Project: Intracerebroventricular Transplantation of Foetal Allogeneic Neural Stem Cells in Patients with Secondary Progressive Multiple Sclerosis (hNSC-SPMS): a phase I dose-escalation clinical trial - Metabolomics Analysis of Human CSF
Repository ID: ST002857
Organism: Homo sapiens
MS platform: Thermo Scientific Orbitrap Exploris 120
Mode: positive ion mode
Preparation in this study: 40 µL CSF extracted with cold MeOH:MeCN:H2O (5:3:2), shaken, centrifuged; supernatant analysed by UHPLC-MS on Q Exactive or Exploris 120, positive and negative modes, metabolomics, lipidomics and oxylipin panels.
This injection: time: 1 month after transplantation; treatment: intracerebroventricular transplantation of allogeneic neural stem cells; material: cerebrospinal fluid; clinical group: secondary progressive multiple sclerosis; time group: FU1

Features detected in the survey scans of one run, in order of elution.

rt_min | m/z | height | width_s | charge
1.94 | 140.996 | 9.4e4 | 2 | -
1.94 | 160.964 | 8.5e4 | 4 | -
1.94 | 224.012 | 8.2e4 | 3 | -
1.94 | 362.226 | 7.6e4 | 14 | -
1.94 | 110.060 | 6.6e4 | 2 | -
1.94 | 157.974 | 6.2e4 | 1 | -
1.94 | 595.156 | 5.8e4 | 7 | -
1.94 | 165.991 | 5.8e4 | 8 | -
1.94 | 127.075 | 5.0e4 | 3 | -
1.94 | 287.633 | 8.0e5 | 2 | 2
1.94 | 177.040 | 7.2e5 | 1 | -
1.94 | 150.044 | 6.9e5 | 1 | -
1.94 | 542.322 | 3.7e5 | 2 | -
1.94 | 169.035 | 3.6e5 | 1 | -
1.94 | 191.071 | 3.6e5 | 1 | -
1.94 | 151.024 | 2.1e5 | 1 | -
1.94 | 186.981 | 2.1e5 | 5 | -
1.94 | 192.051 | 2.1e5 | 1 | -
1.94 | 139.988 | 2.1e5 | 11 | -
1.94 | 781.188 | 1.9e5 | 16 | -
1.94 | 207.087 | 1.5e5 | 1 | -
1.94 | 112.520 | 1.3e5 | 2 | -
1.94 | 140.962 | 1.2e5 | 2 | -
1.94 | 667.177 | 1.2e5 | 17 | -
1.94 | 174.040 | 9.2e4 | 1 | -
1.94 | 209.946 | 8.9e4 | 4 | -
1.94 | 104.107 | 8.9e4 | 2 | -
1.94 | 98.016 | 6.9e4 | 3 | -
1.94 | 90.055 | 6.9e4 | 7 | -
1.94 | 239.237 | 6.9e4 | 9 | -
1.94 | 187.126 | 5.6e4 | 11 | -
1.94 | 544.340 | 5.4e4 | 3 | -
1.94 | 159.113 | 5.0e4 | 3 | -
1.95 | 166.112 | 3.5e5 | 1 | -
1.95 | 111.519 | 2.2e5 | 10 | -
1.95 | 331.210 | 1.8e5 | 1 | -
1.95 | 279.120 | 1.6e5 | 2 | -
1.95 | 132.531 | 1.5e5 | 10 | -
1.95 | 207.018 | 1.3e5 | 11 | -
1.95 | 114.066 | 1.3e5 | 14 | -
1.95 | 196.017 | 9.3e4 | 7 | -
1.95 | 741.196 | 8.1e4 | 18 | -
1.95 | 341.305 | 7.8e4 | 17 | -
1.95 | 128.107 | 7.4e4 | 4 | -
1.95 | 131.035 | 7.3e4 | 3 | -
1.95 | 274.165 | 6.8e4 | 2 | -
1.95 | 311.221 | 6.6e4 | 5 | -
1.95 | 201.112 | 6.3e4 | 3 | -
1.95 | 165.091 | 6.2e4 | 4 | -
1.95 | 109.522 | 6.0e5 | 11 | -
1.95 | 130.533 | 5.7e5 | 14 | -
1.95 | 349.258 | 1.6e5 | 2 | -
1.95 | 163.991 | 9.9e4 | 11 | -
1.95 | 594.159 | 9.2e4 | 9 | -
1.95 | 414.258 | 9.1e4 | 9 | -
1.95 | 331.248 | 8.8e4 | 2 | -
1.95 | 153.091 | 7.8e4 | 6 | -
1.95 | 340.285 | 7.3e4 | 15 | -
1.95 | 195.102 | 5.6e4 | 1 | -
1.95 | 207.099 | 5.5e4 | 2 | -
1.96 | 90.507 | 3.5e5 | 4 | -
1.96 | 107.071 | 2.2e5 | 1 | -
1.96 | 158.154 | 2.1e5 | 2 | -
1.96 | 129.543 | 1.1e5 | 1 | -
1.96 | 482.324 | 1.1e5 | 2 | -
1.96 | 202.016 | 1.0e5 | 1 | -
1.96 | 263.058 | 8.1e4 | 1 | -
1.96 | 89.060 | 7.0e4 | 1 | -
1.96 | 307.152 | 6.4e4 | 4 | -
1.96 | 251.125 | 6.4e4 | 5 | -
1.96 | 251.201 | 6.1e4 | 16 | -
1.96 | 445.787 | 1.6e5 | 1 | -
1.96 | 150.056 | 1.0e5 | 1 | -
1.96 | 293.136 | 9.6e4 | 2 | -
1.96 | 197.117 | 7.4e4 | 5 | -
1.96 | 337.162 | 6.0e4 | 3 | -
1.96 | 415.261 | 5.7e4 | 2 | -
1.96 | 742.197 | 5.2e4 | 7 | -
1.96 | 132.066 | 5.2e4 | 4 | -
1.97 | 229.141 | 7.0e5 | 1 | -
1.97 | 177.127 | 5.7e5 | 1 | -
1.97 | 367.209 | 3.7e5 | 2 | 1
1.97 | 207.159 | 2.7e5 | 2 | -
1.97 | 205.017 | 1.7e5 | 12 | -
1.97 | 546.356 | 6.7e4 | 1 | -
1.97 | 784.187 | 6.1e4 | 3 | -
1.97 | 248.148 | 5.2e4 | 2 | -
1.97 | 327.217 | 2.4e5 | 1 | -
1.97 | 635.148 | 1.1e5 | 7 | -
1.97 | 227.128 | 7.6e4 | 4 | -
1.97 | 704.212 | 6.4e4 | 4 | -
1.97 | 427.220 | 6.2e4 | 11 | -
1.97 | 225.061 | 5.0e4 | 2 | -
1.97 | 255.195 | 4.9e4 | 2 | -
1.98 | 408.258 | 5.7e5 | 9 | -
1.98 | 119.014 | 2.4e5 | 10 | -
1.98 | 73.047 | 2.2e5 | 2 | -
1.98 | 413.266 | 1.7e5 | 7 | -
1.98 | 371.241 | 1.5e5 | 2 | -
1.98 | 383.204 | 9.5e4 | 14 | -
1.98 | 223.131 | 8.0e4 | 2 | -
1.98 | 113.518 | 7.6e4 | 4 | -
1.98 | 211.169 | 7.2e4 | 2 | -
1.98 | 183.138 | 6.8e4 | 6 | -
1.98 | 111.081 | 6.5e4 | 2 | -
1.98 | 300.262 | 5.4e4 | 4 | -
1.98 | 115.073 | 6.4e5 | 2 | -
1.98 | 433.265 | 2.3e5 | 10 | -
1.98 | 91.058 | 2.2e5 | 1 | -
1.98 | 433.298 | 2.0e5 | 10 | 2
1.98 | 434.306 | 1.7e5 | 8 | -
1.98 | 411.758 | 1.6e5 | 10 | -
1.98 | 424.766 | 1.5e5 | 10 | -
1.98 | 420.290 | 1.4e5 | 7 | -
1.98 | 131.089 | 1.3e5 | 1 | -
1.98 | 268.063 | 1.0e5 | 2 | -
1.98 | 707.170 | 9.3e4 | 10 | 1
1.98 | 249.110 | 7.7e4 | 2 | -
1.98 | 420.764 | 8.0e5 | 11 | -
1.98 | 628.195 | 4.0e5 | 15 | -
1.98 | 179.064 | 1.8e5 | 1 | -
1.98 | 233.078 | 1.7e5 | 1 | -
1.98 | 630.192 | 1.5e5 | 9 | -
1.98 | 139.075 | 1.2e5 | 2 | -
1.98 | 786.539 | 1.2e5 | 6 | -
1.98 | 129.128 | 9.2e4 | 1 | -
1.98 | 413.756 | 8.8e4 | 10 | -
1.98 | 703.214 | 7.9e4 | 8 | -
1.98 | 130.050 | 6.3e4 | 3 | -
1.99 | 420.258 | 3.6e5 | 8 | -
1.99 | 183.078 | 3.1e5 | 1 | -
1.99 | 105.954 | 2.7e5 | 18 | -
1.99 | 413.780 | 1.3e5 | 6 | -
1.99 | 405.750 | 9.5e4 | 10 | -
1.99 | 309.204 | 8.4e4 | 3 | -
1.99 | 538.145 | 7.4e4 | 6 | -
1.99 | 209.013 | 6.7e4 | 4 | -
1.99 | 432.764 | 4.4e5 | 8 | -
1.99 | 230.248 | 3.5e5 | 1 | -
1.99 | 376.202 | 2.0e5 | 1 | -
1.99 | 290.269 | 1.3e5 | 1 | -
1.99 | 301.285 | 1.3e5 | 2 | -
1.99 | 406.274 | 9.6e4 | 10 | -
1.99 | 213.185 | 6.8e4 | 5 | -
1.99 | 418.758 | 6.3e4 | 2 | -
1.99 | 521.119 | 5.6e4 | 6 | -
1.99 | 432.290 | 4.9e4 | 2 | -
2.00 | 350.223 | 2.6e5 | 1 | -
2.00 | 391.284 | 2.5e5 | 9 | -
2.00 | 222.146 | 2.0e5 | 1 | -
2.00 | 702.214 | 1.5e5 | 6 | -
2.00 | 421.766 | 1.2e5 | 9 | -
2.00 | 99.081 | 8.8e4 | 2 | -
2.00 | 171.102 | 8.7e4 | 6 | -
2.00 | 237.221 | 8.1e4 | 12 | -
2.00 | 295.152 | 6.8e4 | 2 | -
2.00 | 139.041 | 6.0e4 | 3 | -
2.00 | 414.270 | 4.7e4 | 3 | -
2.00 | 137.988 | 4.6e4 | 2 | -
2.00 | 161.096 | 3.9e5 | 1 | -
2.00 | 200.165 | 1.7e5 | 1 | -
2.00 | 478.330 | 1.1e5 | 8 | -
2.00 | 179.107 | 7.7e4 | 2 | -
2.00 | 412.260 | 7.7e4 | 10 | -
2.00 | 241.180 | 6.8e4 | 3 | -
2.00 | 323.147 | 6.4e4 | 4 | -
2.00 | 398.751 | 5.8e4 | 5 | -
2.01 | 405.285 | 7.0e5 | 2 | 1
2.01 | 151.123 | 4.8e5 | 1 | -
2.01 | 344.316 | 2.9e5 | 2 | -
2.01 | 115.077 | 2.6e5 | 1 | -
2.01 | 250.619 | 1.8e5 | 1 | -
2.01 | 369.264 | 1.6e5 | 2 | -
2.01 | 433.772 | 1.5e5 | 9 | -
2.01 | 389.251 | 1.4e5 | 1 | -
2.01 | 434.807 | 1.1e5 | 10 | -
2.01 | 801.054 | 7.5e4 | 9 | -
2.01 | 631.193 | 6.9e4 | 10 | -
2.01 | 522.356 | 6.4e4 | 3 | -
2.01 | 155.070 | 5.6e4 | 4 | -
2.01 | 141.091 | 5.2e4 | 6 | -
2.01 | 421.265 | 4.6e5 | 9 | -
2.01 | 230.106 | 2.5e5 | 2 | -
2.01 | 544.346 | 1.7e5 | 2 | -
2.01 | 392.288 | 6.1e4 | 9 | -
2.02 | 419.756 | 6.1e5 | 9 | -
2.02 | 422.311 | 2.3e5 | 2 | -
2.02 | 384.325 | 1.9e5 | 8 | -
2.02 | 397.325 | 9.5e4 | 9 | -
2.02 | 147.977 | 9.4e4 | 14 | -
2.02 | 440.869 | 5.7e4 | 8 | -
2.02 | 819.608 | 5.3e4 | 3 | -
2.02 | 221.115 | 5.2e4 | 2 | -
2.02 | 305.136 | 4.7e4 | 1 | -
2.02 | 407.250 | 5.2e5 | 9 | -
2.02 | 776.233 | 2.7e5 | 11 | -
2.02 | 297.242 | 2.1e5 | 88 | -
2.02 | 398.341 | 1.7e5 | 8 | -
2.02 | 428.771 | 1.0e5 | 6 | -
2.02 | 703.576 | 8.0e4 | 12 | -
